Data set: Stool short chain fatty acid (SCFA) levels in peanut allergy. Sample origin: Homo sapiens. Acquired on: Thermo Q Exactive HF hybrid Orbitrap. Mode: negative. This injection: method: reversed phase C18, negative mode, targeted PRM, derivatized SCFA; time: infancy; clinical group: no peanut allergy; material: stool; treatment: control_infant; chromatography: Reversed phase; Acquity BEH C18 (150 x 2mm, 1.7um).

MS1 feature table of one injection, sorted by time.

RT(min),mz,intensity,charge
6.94,460.1585,1.3e4,-
6.94,156.9149,1.3e4,-
6.95,244.9853,2.2e4,-
6.95,395.9090,1.6e4,-
6.95,240.9108,1.5e4,-
6.95,265.0308,1.5e4,-
6.95,296.8904,1.4e4,-
6.95,211.0914,2.0e4,-
6.95,224.9210,2.0e4,-
6.95,343.8673,1.7e4,-
6.95,232.9317,1.7e4,-
6.95,174.9140,1.5e4,-
6.95,190.9040,1.5e4,-
6.95,182.8994,1.4e4,-
6.95,362.8758,1.3e4,-
6.95,165.0549,8.4e3,-
6.96,292.9091,1.5e4,-
6.96,384.8846,9.2e3,-
6.96,420.9831,2.8e4,-
6.96,327.9742,1.2e4,-
6.97,295.0800,2.4e4,-
6.97,199.9391,1.5e4,-
6.97,188.1003,1.1e4,-
6.97,294.9855,9.6e3,-
6.97,228.0957,2.6e4,-
6.97,306.0499,2.5e4,-
6.97,352.9954,2.2e4,-
6.97,273.9185,1.2e4,-
6.97,403.8788,1.1e4,-
6.97,275.9063,9.5e3,-
6.97,181.0156,9.1e3,-
6.97,388.8916,8.7e3,-
6.98,174.9966,1.8e4,-
6.98,257.1031,1.4e4,-
6.98,338.1360,1.2e4,-
6.98,165.0661,1.1e4,-
6.98,282.9498,1.1e4,-
6.98,235.9902,1.0e4,-
6.98,187.0605,9.8e3,-
6.98,288.9534,8.5e3,-
6.98,182.9209,8.2e3,-
6.98,342.9666,7.7e3,-
6.98,321.9040,1.0e4,-
6.98,453.1299,1.0e4,-
6.98,157.0861,9.2e3,-
6.98,245.0466,9.2e3,-
6.98,159.8930,8.9e3,-
6.98,200.1288,7.3e3,-
6.98,325.9013,1.5e4,-
6.98,246.9364,1.4e4,-
6.98,210.0730,1.2e4,-
6.98,307.9692,9.7e3,-
6.98,160.9145,8.3e3,-
6.98,363.8698,7.4e3,-
6.99,174.9976,1.0e4,-
6.99,317.8924,8.2e3,-
6.99,181.0168,7.1e3,-
6.99,181.9168,1.6e4,-
6.99,285.0803,1.4e4,-
6.99,298.1046,1.3e4,-
6.99,209.9185,1.0e4,-
6.99,323.9006,1.0e4,-
6.99,203.2182,8.7e3,-
6.99,193.0501,8.6e3,-
6.99,282.9366,8.4e3,-
6.99,311.0961,5.9e3,-
6.99,358.8612,5.8e3,-
6.99,411.8938,5.5e3,-
7.00,308.9589,1.0e4,-
7.00,235.8609,1.0e4,-
7.00,183.1020,7.3e3,-
7.00,292.8706,6.7e3,-
7.00,187.8882,6.5e3,-
7.00,392.8701,6.2e3,-
7.00,396.8822,5.8e3,-
7.00,390.9017,5.4e3,-
7.00,168.9195,5.3e3,-
7.00,309.8702,1.1e4,-
7.00,154.9227,1.0e4,-
7.00,402.8990,9.4e3,-
7.00,254.9057,8.8e3,-
7.00,204.9663,6.6e3,-
7.01,169.0499,8.8e3,-
7.01,217.1078,5.9e3,-
7.01,315.8640,7.3e3,-
7.01,267.8870,7.1e3,-
7.01,194.9460,6.6e3,-
7.01,242.8748,6.3e3,-
7.02,152.9245,1.8e4,-
7.02,222.8857,9.3e3,-
7.02,452.0692,8.2e3,-
7.02,208.0207,6.8e3,-
7.02,202.9605,5.6e3,-
7.02,228.9634,1.3e4,-
7.02,156.8946,1.0e4,-
7.02,267.9089,8.2e3,-
7.02,218.9341,8.0e3,-
7.02,305.9179,7.5e3,-
7.02,168.9480,6.8e3,-
7.03,352.0708,2.5e4,-
7.03,231.0873,1.3e4,-
7.03,354.0679,7.2e3,-
7.03,351.9012,7.0e3,-
7.03,245.1030,6.1e3,-
7.03,364.8780,5.6e3,-
7.03,314.9243,5.3e3,-
7.03,374.0529,9.0e3,-
7.04,201.0764,6.9e3,-
7.04,182.9210,9.6e3,-
7.04,412.9850,7.0e3,-
7.04,414.9829,6.0e3,-
7.05,213.0554,1.1e4,-
7.05,271.1190,9.0e3,-
7.05,200.9401,6.7e3,-
7.05,229.9371,5.5e3,-
7.05,180.9291,9.4e3,-
7.05,202.9179,5.9e3,-
7.06,207.9184,8.3e3,-
7.06,163.9406,7.6e3,-
7.06,213.0490,7.4e3,-
7.06,384.8848,5.6e3,-
7.06,207.0507,5.4e3,-
7.06,230.1114,5.8e3,-
7.06,314.8742,5.3e3,-
7.06,301.9345,5.7e3,-
7.07,171.0192,5.6e3,-
7.07,270.0557,1.7e4,-
7.07,252.0626,7.2e3,-
7.07,391.8973,6.9e3,-
7.07,341.1430,6.2e3,-
7.08,294.0735,9.2e3,-
7.08,468.8971,6.6e3,-
7.08,216.8984,5.5e3,-
7.08,310.1047,2.9e4,-
7.08,316.8749,6.2e3,-
7.09,171.8311,7.3e3,-
7.09,411.8940,7.2e3,-
7.09,255.1239,7.3e3,-
7.10,309.0417,1.0e4,-
7.10,169.0862,6.0e3,-
7.10,160.9820,5.8e3,-
7.10,222.9108,5.4e3,-
7.10,174.9141,1.4e4,-
7.10,352.0710,7.1e3,-
7.10,343.8939,5.8e3,-
7.10,356.8310,5.7e3,-
7.10,256.8950,5.5e3,-
7.10,162.9817,5.5e3,-
7.11,420.8416,1.2e4,-
7.11,384.8940,6.1e3,-
7.11,171.8311,7.1e3,-
7.11,172.9818,5.4e3,-
7.12,362.0998,1.9e4,-
7.12,188.8870,5.9e3,-
7.12,192.0661,5.5e3,-
7.13,287.0446,8.6e3,-
7.13,160.8919,8.0e3,-
7.13,204.9019,5.8e3,-
7.13,172.8295,5.7e3,-
7.14,198.0788,9.5e3,-
7.14,163.0392,6.2e3,-
7.15,242.8751,6.1e3,-
7.16,345.9020,5.3e3,-
7.17,293.8850,1.5e4,-
7.17,307.8906,1.2e4,-
7.17,235.8613,9.2e3,-
7.17,168.8355,7.5e3,-
7.17,156.9867,6.6e3,-
7.18,200.9190,7.3e3,-
7.18,171.8311,7.0e3,-
7.19,247.9237,1.8e4,-
7.19,182.9767,1.3e4,-
7.19,223.9019,9.5e3,-
7.19,358.8612,5.5e3,-
7.19,309.8797,1.5e4,-
7.19,186.9386,6.0e3,-
7.19,226.9005,5.6e3,-
7.19,168.9195,5.5e3,-
7.19,190.9467,5.3e3,-
7.20,162.8383,9.0e3,-
7.20,190.0140,7.7e3,-
7.21,429.8599,9.6e3,-
7.21,180.9295,8.7e3,-
7.21,160.9145,8.4e3,-
7.21,365.8893,7.3e3,-
7.21,469.9134,6.3e3,-
7.21,191.9305,5.6e3,-
7.21,387.1149,5.3e3,-
7.21,171.0192,8.1e3,-
7.21,171.8311,7.3e3,-
7.22,239.1288,7.2e3,-
7.22,249.9346,6.9e3,-
7.22,325.0946,6.7e3,-
7.22,300.0994,5.9e3,-
7.22,170.8325,1.3e4,-
7.22,160.8412,8.7e3,-
7.22,249.9049,8.1e3,-
7.22,379.9222,7.5e3,-
7.22,219.8451,5.4e3,-
7.23,199.8991,1.5e4,-
7.23,243.9561,6.8e3,-
7.23,316.8749,5.6e3,-
7.23,396.8821,5.5e3,-
7.23,389.8920,5.3e3,-
7.24,167.8359,2.4e4,-
7.24,310.1047,2.1e4,-
7.24,174.9143,1.5e4,-
7.24,182.9210,9.7e3,-
7.24,235.8617,9.1e3,-
7.24,166.9259,8.4e3,-
7.24,184.8891,6.3e3,-
7.24,189.8701,5.7e3,-
7.24,314.9242,5.5e3,-
7.24,398.8870,6.4e3,-
7.24,301.9345,5.5e3,-
7.24,311.0962,5.3e3,-
7.24,235.9886,5.3e3,-
7.25,187.0138,8.6e3,-
7.25,171.8310,7.9e3,-
7.25,285.0804,6.2e3,-
7.25,344.1258,5.6e3,-
7.26,290.8736,9.0e3,-
7.26,181.0169,6.3e3,-
7.27,219.8623,6.8e3,-
7.27,321.9427,6.0e3,-
7.28,174.9970,1.5e4,-
7.28,391.8973,6.2e3,-
7.28,390.9019,6.1e3,-
7.28,438.8743,6.8e3,-
7.29,408.0512,9.6e3,-
7.29,263.8895,7.2e3,-
7.29,193.9317,5.7e3,-
7.29,171.8312,7.3e3,-
7.30,239.0536,5.4e3,-
7.30,180.9119,5.3e3,-
7.30,293.1258,1.8e4,-
7.31,151.0391,2.2e4,-
7.31,191.1072,6.8e3,-
7.32,174.9145,1.4e4,-
7.32,182.0644,1.2e4,-
7.32,235.8618,9.4e3,-
7.32,180.8124,5.4e3,-
7.32,209.8334,1.6e4,-
7.32,214.1445,1.2e4,-
7.32,255.8221,1.2e4,-
7.32,311.0962,7.0e3,-
7.32,210.9496,7.0e3,-
7.33,232.7638,7.7e3,-
7.33,366.9643,6.4e3,-
7.33,255.0333,5.9e3,-
7.33,288.9148,5.9e3,-
7.33,186.1130,5.7e3,-
7.33,196.8942,5.6e3,-
7.33,345.8645,5.3e3,-
7.34,310.1572,1.6e4,-
7.34,427.8586,1.0e4,-
7.34,356.8310,5.8e3,-
7.34,188.8870,5.7e3,-
7.34,179.0455,2.5e4,-
7.34,399.9201,1.0e4,-
7.34,396.0509,8.1e3,-
7.34,244.8881,7.7e3,-
7.34,411.8940,5.9e3,-
7.34,238.8899,5.5e3,-
7.35,267.0757,8.5e3,-
7.35,180.9295,8.3e3,-
7.35,363.9776,6.5e3,-
7.35,201.0764,6.5e3,-
7.35,334.0659,1.7e4,-
7.35,302.0397,8.1e3,-
7.35,297.1345,5.7e3,-
7.35,202.9605,5.7e3,-
7.35,257.1396,5.6e3,-
7.35,187.0606,5.5e3,-
7.35,174.9140,1.3e4,-
7.35,397.1306,8.2e3,-
7.35,229.9370,5.4e3,-
7.36,310.1048,1.6e4,-
7.36,316.8750,6.1e3,-
7.36,306.9378,6.3e3,-
7.37,403.8787,8.1e3,-
7.37,246.0285,7.4e3,-
7.37,323.0401,1.6e4,-
7.37,433.8712,1.5e4,-
7.37,298.0181,1.1e4,-
7.37,300.0740,6.9e3,-
7.37,242.8748,6.8e3,-
7.38,216.8984,6.5e3,-
7.38,245.1031,6.5e3,-
7.38,170.8701,6.4e3,-
7.38,267.8870,5.9e3,-
7.38,278.0784,1.8e4,-
7.38,174.9965,1.4e4,-
7.38,341.0743,7.8e3,-
7.38,171.8309,7.4e3,-
7.38,307.8562,7.2e3,-
7.39,311.0822,7.6e3,-
7.39,420.2146,6.0e3,-
7.39,396.8825,5.7e3,-
7.39,180.9294,9.0e3,-
7.39,288.9006,7.1e3,-
7.39,224.8828,6.4e3,-
7.39,285.1168,6.1e3,-
7.39,259.9095,5.4e3,-
7.40,200.1288,5.8e3,-
7.41,168.9481,7.9e3,-
7.41,327.0851,6.9e3,-
7.41,392.0966,6.8e3,-
7.41,226.9006,5.3e3,-
7.42,332.1213,1.9e4,-
7.42,235.8615,9.9e3,-
7.42,364.1323,7.5e3,-
7.42,186.9387,5.4e3,-
7.42,174.9142,1.4e4,-
7.42,229.1444,8.5e3,-
7.42,266.9102,6.6e3,-
7.42,268.0941,5.3e3,-
7.43,299.0960,2.7e4,1
7.43,469.9134,6.7e3,-
7.43,334.1185,6.5e3,-
7.43,393.0356,5.6e3,-
7.43,265.9108,1.7e4,-
7.43,392.8701,6.4e3,-
7.43,188.8870,5.9e3,-
7.43,411.8552,5.3e3,-
7.44,340.0222,1.0e4,-
7.44,222.9060,7.6e3,-
7.44,365.1407,5.5e3,-
7.44,343.8939,5.5e3,-
7.44,265.8511,1.6e4,-
7.44,216.8984,5.9e3,-
7.44,345.9020,5.3e3,-
7.45,242.8748,5.5e3,-
7.45,436.8774,1.4e4,-
7.45,293.1259,6.2e3,-
7.45,271.1190,5.4e3,-
7.46,295.9055,5.4e3,-
7.46,153.9324,5.3e3,-
7.46,171.8312,8.5e3,-
7.47,174.9965,1.3e4,-
7.47,314.9243,5.6e3,-
7.48,245.1395,7.6e3,-
7.48,166.0138,7.3e3,-
7.49,388.0937,9.2e3,-
7.49,196.9214,8.2e3,-
7.49,468.8972,5.4e3,-
7.50,178.0251,1.8e4,-
7.50,174.9145,1.4e4,-
7.50,171.8312,8.7e3,-
7.50,235.8622,8.5e3,-
7.50,369.8613,5.4e3,-
7.50,176.8835,5.3e3,-
7.50,322.1955,7.1e3,-
7.51,190.0140,7.3e3,-
7.51,217.1079,5.7e3,-
7.51,196.8943,5.6e3,-
7.52,365.1609,7.7e3,-
7.52,365.8894,7.5e3,-
7.52,295.8820,5.8e3,-
7.52,314.9243,5.4e3,-
7.52,180.9296,7.5e3,-
7.52,389.1800,6.4e3,-
7.52,389.8921,5.3e3,-
7.53,184.8891,5.9e3,-
7.54,174.9141,1.3e4,-
7.54,179.0343,1.0e4,-
7.54,235.8613,8.2e3,-
7.54,360.8582,5.3e3,-
7.54,283.1012,1.1e4,-
7.54,182.9211,1.1e4,-
7.54,387.8761,5.6e3,-
7.54,229.9371,5.4e3,-
7.55,171.8313,7.5e3,-
7.55,306.9378,6.0e3,-
7.55,191.9311,5.3e3,-
7.55,242.8748,7.0e3,-
7.55,355.0746,6.4e3,-
7.56,193.9317,5.8e3,-
7.56,400.0766,6.1e3,-
7.57,322.0602,2.4e4,-
7.57,354.0711,2.4e4,-
7.57,324.0572,7.4e3,-
7.57,313.1119,6.6e3,-
7.57,241.1081,5.4e3,-
7.57,285.0805,5.4e3,-
7.57,312.9356,5.4e3,-
7.57,382.9744,7.5e3,-
7.57,166.9425,5.9e3,-
7.57,259.1189,1.2e4,-
7.57,179.9021,6.7e3,-
7.57,390.9019,6.3e3,-
7.57,244.8881,6.2e3,-
7.57,255.0334,5.3e3,-
7.58,171.8309,7.7e3,-
7.58,203.1476,6.4e3,-
7.58,180.9295,7.3e3,-
7.59,168.9482,7.7e3,-
7.59,245.1030,6.0e3,-
7.59,174.9143,1.3e4,-
7.59,235.8617,7.9e3,-
